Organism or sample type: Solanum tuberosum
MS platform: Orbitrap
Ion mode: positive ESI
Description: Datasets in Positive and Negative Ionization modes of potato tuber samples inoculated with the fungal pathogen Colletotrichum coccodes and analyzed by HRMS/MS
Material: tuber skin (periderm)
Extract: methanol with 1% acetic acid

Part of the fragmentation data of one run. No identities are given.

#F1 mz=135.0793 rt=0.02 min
83.0246 <359>; 84.0325 <1276>; 93.0453 <10000>
94.0531 <7651>; 107.0495 <227>; 135.0792 <6362>

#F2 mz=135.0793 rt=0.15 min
83.0248 <339>; 84.0325 <1323>; 93.0453 <10000>
94.0531 <7646>; 107.0496 <323>; 135.0793 <6074>

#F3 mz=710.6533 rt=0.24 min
114.8934 <1434>; 122.9247 <10000>; 206.8857 <6919>
208.9725 <5835>; 212.8515 <7261>; 214.8499 <1569>
222.9877 <3044>; 250.8075 <1230>; 290.8468 <5479>
458.7682 <1284>

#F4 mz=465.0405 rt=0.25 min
122.9249 <1659>; 166.9502 <807>; 170.1391 <775>
223.7551 <802>; 378.3813 <720>; 381.0796 <10000>
419.0312 <1448>

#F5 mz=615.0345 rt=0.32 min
84.9603 <2087>; 116.9861 <1677>; 143.0014 <4585>
161.0119 <6982>; 205.0019 <4629>; 223.0121 <4219>
248.9918 <2164>; 267.0016 <3564>; 404.9964 <3027>
423.0075 <10000>

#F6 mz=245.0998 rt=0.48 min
57.0708 <317>; 72.9379 <437>; 90.9483 <372>
110.9369 <351>; 113.9638 <1301>; 131.9741 <992>
146.9614 <436>; 245.0996 <10000>

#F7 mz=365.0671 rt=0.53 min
97.9915 <722>; 113.9663 <871>; 185.0419 <3418>
203.0524 <10000>; 359.3432 <846>; 365.0655 <2496>

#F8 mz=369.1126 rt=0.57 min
56.9656 <6533>; 91.9688 <858>; 145.0284 <991>
177.0548 <2886>; 178.0538 <4324>; 194.0486 <777>
196.0645 <4006>; 222.0435 <9307>; 240.0540 <10000>
369.1128 <9448>

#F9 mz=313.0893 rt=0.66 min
143.0014 <695>; 151.0365 <681>; 161.0123 <1169>
163.0389 <1429>; 249.0276 <1404>; 267.0378 <2186>
272.0453 <771>; 285.0492 <979>; 290.0556 <1263>
313.0892 <10000>

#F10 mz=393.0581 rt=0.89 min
100.1125 <10000>; 101.1158 <3503>; 145.0286 <2310>
146.0317 <1481>; 150.0913 <465>; 163.0390 <1116>
177.0545 <6021>; 178.0579 <3853>; 309.1821 <621>
393.0578 <4512>

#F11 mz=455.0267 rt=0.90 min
135.0442 <1254>; 145.0285 <1013>; 163.0390 <10000>
234.9686 <1041>; 252.9793 <2455>; 276.9774 <381>
330.9898 <583>; 335.0948 <448>; 363.0160 <466>
409.0216 <2375>

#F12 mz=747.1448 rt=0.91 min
145.0283 <1122>; 161.0120 <1169>; 163.0390 <10000>
237.0072 <4617>; 255.0177 <5088>; 273.0284 <5054>
393.0490 <2417>; 411.0591 <1570>; 429.0710 <4055>
747.1436 <8169>

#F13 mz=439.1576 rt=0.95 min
56.9656 <846>; 145.0286 <692>; 163.0388 <3257>
189.0070 <584>; 237.0073 <1309>; 255.0176 <2017>
273.0278 <2303>; 411.0594 <703>; 429.0706 <2896>
439.1574 <10000>

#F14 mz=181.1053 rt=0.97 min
89.0392 <581>; 107.0496 <293>; 117.0338 <855>
135.0442 <2422>; 145.0285 <1919>; 163.0390 <10000>

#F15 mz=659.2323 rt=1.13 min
127.8689 <211>; 140.0683 <1035>; 205.0472 <10000>
232.0708 <308>; 249.0740 <452>; 251.7650 <236>
462.1484 <438>; 659.2310 <9565>

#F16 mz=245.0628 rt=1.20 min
56.9656 <777>; 86.0970 <4644>; 117.0336 <1150>
143.0015 <1353>; 145.0283 <4758>; 161.0120 <1935>
177.0545 <10000>; 185.0121 <1137>; 203.0219 <958>
231.0173 <1675>

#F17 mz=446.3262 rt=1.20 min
98.0967 <395>; 117.0335 <604>; 118.0369 <236>
145.0283 <4099>; 146.0317 <3596>; 149.0594 <323>
150.0630 <223>; 177.0545 <8218>; 178.0578 <10000>
446.3259 <8003>

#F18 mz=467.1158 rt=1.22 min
98.9755 <249>; 162.9998 <152>; 225.8857 <144>
237.0283 <353>; 268.0886 <157>; 291.0842 <1808>
307.1055 <1214>; 333.0916 <308>; 421.1378 <374>
467.1136 <10000>

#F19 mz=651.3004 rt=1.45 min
108.0430 <261>; 122.0580 <1141>; 180.0876 <216>
299.1363 <236>; 327.1318 <432>; 329.1474 <4036>
329.1880 <205>; 369.1423 <438>; 499.2523 <1021>
651.3000 <10000>

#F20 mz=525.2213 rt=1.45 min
54.0538 <358>; 61.0164 <321>; 327.1294 <512>
328.1382 <436>; 420.0099 <443>; 507.2091 <1085>
525.2146 <10000>

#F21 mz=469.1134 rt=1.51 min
103.0544 <1048>; 131.0491 <7593>; 140.0680 <2061>
144.9927 <884>; 163.0749 <1495>; 185.0417 <1503>
185.0572 <4382>; 307.0447 <5244>; 421.6781 <159>
469.1135 <10000>

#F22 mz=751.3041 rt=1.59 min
79.0877 <248>; 205.0472 <652>; 220.1175 <1093>
327.1294 <432>; 328.1344 <294>; 329.1466 <481>
341.1466 <10000>; 341.1877 <571>; 415.1334 <328>
751.3039 <8550>

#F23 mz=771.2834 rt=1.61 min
59.9703 <389>; 91.9638 <601>; 102.1378 <469>
159.0421 <1017>; 509.9308 <605>; 559.1804 <606>
574.1985 <1545>; 771.2829 <10000>

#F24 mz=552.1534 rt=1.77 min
91.9633 <1122>; 103.0549 <1148>; 124.0394 <1263>
131.0495 <10000>; 137.0599 <2632>; 163.0755 <3005>
207.0657 <2202>; 250.0715 <728>; 339.1222 <732>
390.0853 <1854>

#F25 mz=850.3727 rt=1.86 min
173.0569 <363>; 244.0938 <603>; 258.1106 <344>
301.1530 <326>; 357.1820 <448>; 396.3233 <446>
688.3202 <4189>; 704.4399 <591>; 786.8904 <240>
850.3626 <10000>

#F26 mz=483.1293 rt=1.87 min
69.8874 <264>; 69.9972 <229>; 110.8989 <267>
131.0491 <824>; 201.0369 <2107>; 243.2059 <262>
319.0449 <743>; 321.0596 <1376>; 483.1285 <10000>

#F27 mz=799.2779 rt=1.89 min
68.9604 <552>; 91.9700 <1312>; 98.0861 <699>
175.0349 <1066>; 249.0757 <693>; 290.9677 <659>
495.1882 <687>; 637.2255 <1088>; 799.2773 <10000>

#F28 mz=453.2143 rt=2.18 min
98.0967 <952>; 144.9577 <1646>; 161.9608 <629>
162.9685 <1461>; 185.9608 <687>; 199.9762 <968>
217.9870 <853>; 287.9919 <902>; 398.3402 <10000>
399.3412 <1694>

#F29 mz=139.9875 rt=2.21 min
56.9654 <2103>; 57.9354 <1107>; 74.0970 <10000>
81.8777 <553>; 106.0222 <565>; 111.9687 <667>
114.0890 <1126>; 116.9717 <6667>; 129.9782 <570>

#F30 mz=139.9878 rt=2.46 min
56.9657 <532>; 57.9357 <439>; 74.0971 <10000>
114.0891 <1512>; 116.9721 <1908>

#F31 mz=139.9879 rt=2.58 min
56.9658 <662>; 57.9358 <536>; 74.0972 <10000>
98.9846 <252>; 114.0893 <1475>; 116.9723 <2247>

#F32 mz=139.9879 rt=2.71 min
56.9658 <653>; 57.9357 <573>; 74.0972 <10000>
98.9847 <237>; 114.0893 <1524>; 116.9722 <2393>

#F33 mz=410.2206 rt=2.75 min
56.9656 <720>; 201.2035 <509>; 229.0741 <4690>
247.0846 <5264>; 269.1054 <1183>; 292.2111 <501>
333.1748 <1869>; 351.1825 <3630>; 369.1945 <8652>
387.2048 <10000>

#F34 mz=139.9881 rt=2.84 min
56.9657 <637>; 57.9357 <563>; 74.0972 <10000>
98.9847 <317>; 114.0893 <1457>; 116.9723 <2656>

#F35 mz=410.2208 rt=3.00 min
229.0743 <3865>; 247.0844 <4119>; 257.0691 <663>
258.0773 <835>; 276.0882 <724>; 333.1728 <1876>
351.1828 <2441>; 369.1935 <4836>; 387.1555 <570>
387.2045 <10000>

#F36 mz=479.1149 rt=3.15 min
68.9962 <529>; 104.0201 <721>; 185.0857 <733>
341.1050 <1750>; 397.1306 <3162>; 433.1111 <1084>
449.9575 <726>; 479.1149 <10000>

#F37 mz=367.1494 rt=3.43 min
69.0094 <427>; 367.1483 <10000>

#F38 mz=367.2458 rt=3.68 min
58.0649 <631>; 198.2041 <944>; 343.8810 <946>
346.7737 <892>; 356.9912 <844>; 367.2464 <10000>

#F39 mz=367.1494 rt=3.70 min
60.0679 <147>; 65.0671 <162>; 65.0707 <159>
65.9614 <249>; 166.0370 <202>; 315.8869 <185>
331.1685 <191>; 343.8808 <267>; 367.1497 <10000>

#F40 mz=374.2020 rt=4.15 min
56.9658 <825>; 109.1085 <740>; 146.9975 <879>
166.0849 <710>; 179.0422 <680>; 315.1645 <3469>
330.7253 <705>; 333.1759 <10000>; 351.1864 <3323>
371.3912 <771>

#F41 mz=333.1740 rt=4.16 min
56.9657 <1332>; 128.9856 <392>; 146.9964 <799>
165.0070 <397>; 190.1836 <392>; 286.8833 <599>
315.1631 <4492>; 331.1583 <520>; 333.1726 <10000>

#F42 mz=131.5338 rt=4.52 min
57.9358 <214>; 78.9994 <294>; 86.0972 <827>
88.0050 <7393>; 97.0102 <10000>; 106.0154 <958>
111.0207 <273>; 115.9645 <2218>; 116.9725 <897>
122.0197 <224>

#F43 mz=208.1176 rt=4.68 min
56.9658 <322>; 84.9606 <10000>; 102.9710 <2913>
120.9814 <1903>; 125.9867 <483>; 138.9919 <458>
143.9972 <3931>; 162.0077 <1133>

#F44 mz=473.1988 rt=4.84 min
154.9420 <1403>; 172.9527 <2334>; 190.9632 <1658>
210.9691 <1255>; 228.9785 <2269>; 319.1965 <1335>
337.2062 <1981>; 416.6699 <722>; 455.1875 <1437>
473.1977 <10000>

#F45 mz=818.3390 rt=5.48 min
57.0345 <3225>; 91.9697 <485>; 131.0341 <10000>
135.0806 <728>; 173.0963 <1837>; 219.1016 <314>
265.1070 <2937>; 577.2449 <842>; 818.3392 <1161>

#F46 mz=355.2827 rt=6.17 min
103.0761 <278>; 204.8893 <331>; 214.8739 <565>
218.8687 <1053>; 276.8744 <329>; 308.9006 <2930>
323.3724 <252>; 326.9110 <617>; 331.9164 <947>
355.2826 <10000>

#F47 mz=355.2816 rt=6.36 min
53.0509 <383>; 66.9258 <421>; 218.8684 <632>
298.6892 <508>; 308.8986 <2700>; 321.2639 <490>
326.9095 <584>; 331.9164 <1230>; 355.2814 <10000>

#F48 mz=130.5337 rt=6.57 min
77.9994 <439>; 84.0452 <290>; 87.0048 <10000>
96.0100 <1785>; 113.9641 <2408>

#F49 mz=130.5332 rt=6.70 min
72.9378 <227>; 77.9992 <394>; 87.0045 <10000>
96.0097 <2048>; 113.9638 <2776>

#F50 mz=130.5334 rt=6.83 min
72.9378 <254>; 77.9994 <424>; 87.0046 <10000>
96.0098 <2097>; 113.9639 <2903>

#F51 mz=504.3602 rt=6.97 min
57.0708 <1874>; 66.0858 <627>; 235.0515 <6772>
276.7498 <679>; 291.1138 <5674>; 329.2523 <630>
347.1769 <10000>; 403.2390 <2795>; 459.3011 <2715>
504.3577 <6816>

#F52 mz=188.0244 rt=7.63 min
106.0405 <640>; 106.0531 <3452>; 107.0607 <1014>
121.9664 <2190>; 123.9646 <2705>; 123.9820 <3120>
146.9974 <1893>; 147.0665 <2025>; 147.0791 <2288>
165.0084 <10000>

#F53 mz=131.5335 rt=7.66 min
62.9298 <786>; 78.9992 <338>; 85.0767 <272>
88.0047 <7207>; 91.0295 <906>; 97.0099 <10000>
106.0150 <980>; 115.9641 <2283>; 116.9721 <984>
121.9660 <607>

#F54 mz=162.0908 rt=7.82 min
53.0269 <288>; 80.0376 <10000>; 81.0453 <834>
93.0452 <362>; 120.0561 <2322>; 121.0641 <7783>
122.0672 <991>; 123.0793 <560>; 139.0741 <729>
162.0881 <2610>

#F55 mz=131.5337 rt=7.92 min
62.9300 <811>; 78.9994 <304>; 88.0049 <7549>
91.0297 <2791>; 97.0101 <10000>; 106.0153 <1298>
111.0204 <318>; 115.9644 <2208>; 116.9724 <890>
121.9664 <726>

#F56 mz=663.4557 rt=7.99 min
57.0710 <2776>; 327.0779 <4341>; 383.1416 <5186>
439.2048 <6123>; 475.4841 <520>; 495.2678 <10000>
551.3277 <3596>; 607.3920 <4048>; 663.4568 <6494>

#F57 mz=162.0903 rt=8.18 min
80.0376 <10000>; 81.0452 <498>; 82.0529 <397>
120.0559 <2050>; 121.0638 <5127>; 122.0670 <482>
139.0741 <462>; 162.0877 <1947>

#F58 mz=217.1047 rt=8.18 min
58.9133 <167>; 73.9292 <168>; 75.0508 <182>
107.9668 <197>; 134.0713 <210>; 135.0657 <212>
135.0774 <196>; 176.0916 <213>; 200.1060 <1166>
217.1043 <10000>

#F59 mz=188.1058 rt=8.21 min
65.0269 <1534>; 106.0530 <6509>; 107.0608 <2059>
121.9664 <2130>; 123.9645 <1768>; 123.9819 <3152>
146.9983 <1545>; 147.0666 <2744>; 147.0792 <4370>
165.0083 <10000>

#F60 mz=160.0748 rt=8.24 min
92.0379 <840>; 93.0454 <1305>; 118.0403 <517>
119.0484 <1991>; 120.0561 <10000>; 133.0638 <2949>
137.0582 <591>; 138.0665 <9937>; 145.0514 <551>
160.0749 <8325>

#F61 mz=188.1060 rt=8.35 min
106.0409 <798>; 106.0531 <2469>; 107.0609 <908>
121.9666 <2045>; 123.9646 <1429>; 123.9821 <3037>
146.9980 <1377>; 147.0667 <1862>; 147.0793 <2416>
165.0086 <10000>

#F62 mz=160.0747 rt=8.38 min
92.0375 <750>; 93.0455 <1589>; 119.0485 <1890>
119.0612 <360>; 120.0560 <8687>; 133.0638 <2292>
137.0585 <351>; 138.0665 <10000>; 145.0513 <471>
160.0747 <8408>

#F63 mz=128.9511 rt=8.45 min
69.9347 <296>; 77.0018 <306>; 85.0076 <1733>
86.0071 <10000>; 94.0127 <383>; 95.0124 <2681>
105.9555 <282>; 111.9689 <2312>; 112.0999 <2188>
123.9660 <615>

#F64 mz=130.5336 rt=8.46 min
71.9302 <209>; 72.9380 <294>; 77.9995 <455>
87.0048 <10000>; 96.0100 <1365>; 113.9641 <2686>
125.9613 <370>

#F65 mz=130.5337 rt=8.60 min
71.9302 <524>; 72.9380 <347>; 77.9995 <356>
87.0048 <10000>; 89.9405 <392>; 96.0099 <1619>
107.9509 <441>; 113.9641 <2520>; 125.9613 <909>

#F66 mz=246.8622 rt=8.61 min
84.9604 <572>; 98.8593 <570>; 140.1027 <576>
160.8945 <543>; 180.8892 <1011>; 190.0645 <734>
208.8842 <1553>; 219.0907 <10000>; 223.9214 <740>
226.8936 <6079>
